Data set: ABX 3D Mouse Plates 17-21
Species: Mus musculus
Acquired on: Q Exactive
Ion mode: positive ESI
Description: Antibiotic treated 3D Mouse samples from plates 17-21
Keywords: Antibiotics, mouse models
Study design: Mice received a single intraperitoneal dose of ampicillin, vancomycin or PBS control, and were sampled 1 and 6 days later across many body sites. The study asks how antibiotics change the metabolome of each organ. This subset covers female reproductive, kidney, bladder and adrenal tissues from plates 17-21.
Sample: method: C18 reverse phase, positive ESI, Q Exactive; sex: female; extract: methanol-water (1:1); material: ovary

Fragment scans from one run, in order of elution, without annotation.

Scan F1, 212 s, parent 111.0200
55.018,2%
55.055,3%
55.935,6%
67.055,2%
68.963,2%
69.934,41%
70.942,47%
70.958,75%
77.999,5%
87.004,40%
88.004,100%
88.952,13%
88.968,24%
89.002,20%
91.118,2%
97.010,48%
98.007,10%

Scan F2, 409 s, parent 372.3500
53.756,5%
64.230,5%
80.767,5%
99.825,5%
105.621,5%
125.117,6%
153.492,6%
283.263,100%
372.348,23%

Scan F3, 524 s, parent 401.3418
50.965,5%
69.070,8%
81.070,12%
93.070,7%
93.997,6%
95.086,17%
97.101,8%
101.061,7%
109.101,7%
159.117,12%
175.112,13%
184.074,12%
401.342,100%

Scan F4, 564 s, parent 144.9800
62.929,21%
103.956,11%
120.965,3%
121.966,100%
144.982,4%

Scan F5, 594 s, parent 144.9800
62.929,18%
103.955,10%
120.965,1%
121.966,100%
144.983,3%

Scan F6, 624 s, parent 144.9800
62.929,20%
103.956,10%
121.966,100%
144.982,3%

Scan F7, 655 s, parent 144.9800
62.929,20%
103.955,12%
121.966,100%
144.982,3%

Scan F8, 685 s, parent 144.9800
62.930,19%
103.956,11%
121.966,100%
144.982,2%

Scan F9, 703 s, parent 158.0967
90.977,39%
102.092,4%
117.960,5%
158.096,100%
